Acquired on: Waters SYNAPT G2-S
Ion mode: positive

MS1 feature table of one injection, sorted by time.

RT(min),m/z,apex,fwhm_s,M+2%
4.24,184.881,1.9e2,13,-
4.24,140.063,1.8e2,13,-
4.24,199.145,1.8e2,13,-
4.24,92.993,1.7e2,4,-
4.24,156.071,1.2e2,8,-
4.24,114.999,1.2e2,5,-
4.24,178.117,9.5e1,3,-
4.25,184.989,3.4e2,3,-
4.26,268.910,3.3e2,18,-
4.26,190.930,1.6e2,8,-
4.26,311.200,1.2e2,7,-
4.26,213.884,1.1e2,8,-
4.26,222.125,7.8e1,7,-
4.26,86.011,6.8e1,3,-
4.27,105.027,2.8e2,2,-
4.27,192.140,2.7e2,7,-
4.27,174.146,9.6e1,8,-
4.27,162.933,9.1e1,5,-
4.27,70.935,8.0e1,12,-
4.27,96.965,1.5e2,5,-
4.27,190.927,1.3e2,5,-
4.27,284.238,1.1e2,4,-
4.28,130.961,2.5e2,3,-
4.28,222.955,1.1e2,3,-
4.29,98.963,1.6e2,17,-
4.29,246.858,1.4e2,7,-
4.29,120.005,1.1e2,15,-
4.29,174.142,9.1e1,4,-
4.31,312.330,2.5e2,5,-
4.31,100.949,2.5e2,4,-
4.31,151.916,1.6e2,5,-
4.31,176.981,1.3e2,6,-
4.31,112.964,1.2e2,5,-
4.32,413.277,2.7e2,4,-
4.32,191.912,1.6e2,6,-
4.32,311.202,1.2e2,3,-
4.33,156.036,4.2e2,9,-
4.33,171.143,3.7e2,7,-
4.33,170.091,2.4e2,4,-
4.33,284.290,2.0e2,5,-
4.33,122.090,1.3e2,5,-
4.33,183.108,4.3e2,4,-
4.33,195.909,3.8e2,13,-
4.33,127.973,2.6e2,16,-
4.33,156.885,1.2e2,6,-
4.33,309.937,1.1e2,6,-
4.35,122.054,2.3e2,8,-
4.35,181.104,2.0e2,13,-
4.35,130.002,2.0e2,9,-
4.35,177.942,2.0e2,7,-
4.35,139.958,1.9e2,7,-
4.35,174.122,1.7e2,5,-
4.35,201.883,1.4e2,12,-
4.35,103.948,1.0e2,10,-
4.36,95.966,2.8e2,12,-
4.36,140.997,1.9e2,9,-
4.36,214.136,1.6e2,4,-
4.36,109.962,1.1e2,5,-
4.37,125.980,2.9e2,6,-
4.37,140.957,2.6e2,2,-
4.37,246.860,1.0e2,10,-
4.37,220.929,8.2e1,8,-
4.38,168.949,1.5e2,9,-
4.38,193.916,7.4e1,6,-
4.38,312.326,2.4e2,14,-
4.38,154.978,2.0e2,10,-
4.38,112.950,1.5e2,11,-
4.38,135.038,1.4e2,6,-
4.42,184.879,2.7e2,4,-
4.42,264.900,8.6e1,6,-
4.43,130.960,3.2e2,4,-
4.43,124.950,2.0e2,4,-
4.43,157.997,9.9e1,6,-
4.43,138.958,9.3e1,7,-
4.43,159.964,8.3e1,9,-
4.45,429.249,2.6e2,5,-
4.45,219.053,2.1e2,3,-
4.45,284.237,2.1e2,9,-
4.45,136.916,2.0e2,12,-
4.45,183.111,1.6e2,7,-
4.46,145.029,1.7e2,7,-
4.46,384.271,1.7e2,10,-
4.46,124.081,1.3e2,6,-
4.47,177.122,1.7e2,14,-
4.47,115.000,1.6e2,6,-
4.47,135.986,8.6e1,3,-
4.48,170.973,3.8e2,12,-
4.48,127.949,2.2e2,4,-
4.48,201.883,1.5e2,8,-
4.49,171.145,3.7e2,9,-
4.49,142.958,3.3e2,4,-
4.49,163.033,2.3e2,4,-
4.49,233.071,1.5e2,3,-
4.49,230.888,3.6e2,17,-
4.49,192.943,2.6e2,7,-
4.49,174.144,2.2e2,11,-
4.49,157.078,2.0e2,3,-
4.49,250.116,1.7e2,4,-
4.49,109.962,1.4e2,3,-
4.49,151.914,1.0e2,6,-
